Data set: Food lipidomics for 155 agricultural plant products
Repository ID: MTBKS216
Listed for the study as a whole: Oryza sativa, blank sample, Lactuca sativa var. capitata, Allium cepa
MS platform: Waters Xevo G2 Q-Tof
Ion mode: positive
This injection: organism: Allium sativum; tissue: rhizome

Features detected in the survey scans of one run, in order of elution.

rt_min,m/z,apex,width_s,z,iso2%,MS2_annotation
0.14,171.149,1.0e3,3,-,-,
0.23,527.163,4.5e3,2,-,-,
0.23,332.138,2.4e3,2,-,-,
0.23,689.209,2.1e3,2,-,-,
0.24,365.106,1.4e4,2,-,-,
0.24,543.134,1.3e3,3,-,-,
0.25,205.069,1.1e3,2,-,-,
0.25,203.056,1.0e3,2,-,-,
0.25,280.093,3.5e3,5,-,-,
0.25,381.080,1.1e4,4,-,-,
0.25,325.114,1.6e3,4,-,-,
0.25,171.149,9.4e2,4,-,-,
0.26,296.068,4.7e3,3,-,-,
0.26,374.997,3.5e3,3,-,-,
0.26,170.154,1.2e3,3,-,-,
0.26,352.100,1.2e3,2,-,-,
0.26,145.051,1.2e3,4,-,-,
0.26,127.040,1.1e3,4,-,-,
0.26,138.056,3.7e3,3,1,-,
0.26,178.055,1.8e3,5,-,-,
0.26,352.092,1.0e3,3,-,-,
0.27,288.979,1.2e3,3,-,-,
0.27,166.088,1.2e3,4,-,-,
0.28,258.111,8.2e3,4,-,-,
0.28,205.097,1.6e3,2,-,-,
0.28,116.072,1.5e3,3,-,-,
0.28,288.985,1.0e3,3,-,-,
0.28,205.101,1.6e3,2,-,-,
0.29,188.072,4.0e3,5,1,-,
0.29,259.024,1.2e3,3,-,-,
0.29,170.082,9.7e2,4,-,-,
0.29,243.050,2.3e3,3,-,-,
0.29,170.152,1.0e3,2,-,-,
0.29,175.120,9.6e3,3,1,-,
0.29,161.010,2.4e3,6,-,-,
0.29,251.024,2.0e3,7,1,-,
0.30,332.133,1.9e3,2,-,-,
0.32,332.137,2.2e3,1,-,-,
0.32,341.040,1.1e3,1,-,-,
0.33,203.057,3.3e3,6,1,15,
0.33,182.189,9.6e2,2,-,-,
0.33,131.054,6.1e3,5,1,5,
0.33,314.139,2.3e3,7,-,-,
0.33,291.102,2.2e3,4,1,-,
0.33,233.016,9.9e2,2,-,-,
0.34,113.043,2.7e3,8,-,-,
0.34,413.045,1.3e3,5,1,21,
0.34,118.999,9.6e2,4,-,-,
0.35,205.073,1.1e3,2,-,-,
0.36,209.013,4.4e3,6,-,-,
0.36,282.995,2.7e3,6,1,22,
0.36,323.027,2.6e3,6,-,-,
0.38,171.149,1.2e3,2,-,-,
0.38,326.046,1.3e3,6,-,-,
0.39,237.044,9.1e3,6,-,-,
0.39,161.008,1.8e3,4,-,-,
0.39,239.042,1.3e3,2,-,-,
0.39,327.037,1.4e3,5,-,-,
0.40,325.042,7.1e3,8,-,-,
0.40,129.038,2.5e3,7,-,-,
0.40,147.009,1.5e3,5,-,-,
0.40,163.025,6.5e3,7,-,-,
0.40,238.049,1.1e3,4,-,-,
0.41,291.104,1.1e3,3,-,-,
0.41,145.015,1.1e4,7,1,-,
0.41,235.029,5.2e3,8,1,-,
0.41,111.028,4.7e3,6,-,-,
0.41,469.049,3.0e3,7,1,-,
0.41,239.038,1.2e3,4,-,-,
0.42,102.969,2.3e3,7,-,-,
0.43,120.979,9.7e2,6,-,-,
0.44,307.033,2.0e3,6,-,-,
0.44,471.039,1.0e3,3,-,-,
0.45,147.013,1.3e3,4,-,-,
0.53,147.031,2.1e3,6,1,6,
0.58,197.003,9.3e2,3,-,-,
0.59,249.206,9.9e2,5,-,-,
0.67,161.011,9.6e2,5,-,-,
0.71,217.018,2.7e3,10,1,-,
0.79,176.987,1.1e3,2,-,-,
0.82,176.986,1.0e3,1,-,-,
0.85,176.989,9.8e2,4,-,-,
0.85,233.014,1.4e3,6,-,-,
1.01,221.118,1.4e3,7,-,-,
1.29,149.023,2.9e3,6,-,-,
1.30,279.159,1.5e3,5,1,-,
1.35,147.932,9.7e2,13,-,-,
1.52,318.299,1.2e3,4,1,-,
1.62,147.931,1.2e3,3,-,-,
1.70,520.340,1.1e4,5,1,-,LPC 18:2; C26H50NO7P [M+H]+
1.74,478.294,1.4e3,4,-,-,
1.79,147.932,1.2e3,5,-,-,
1.81,487.298,7.7e3,4,1,6,
1.81,518.333,1.6e3,3,-,-,
1.81,532.352,1.0e3,4,1,-,
1.82,504.324,1.1e4,4,1,6,
1.82,545.350,1.9e3,4,-,-,
1.82,532.361,1.1e3,3,-,-,
1.91,496.340,9.8e3,5,1,7,
1.94,454.294,2.3e3,4,1,-,
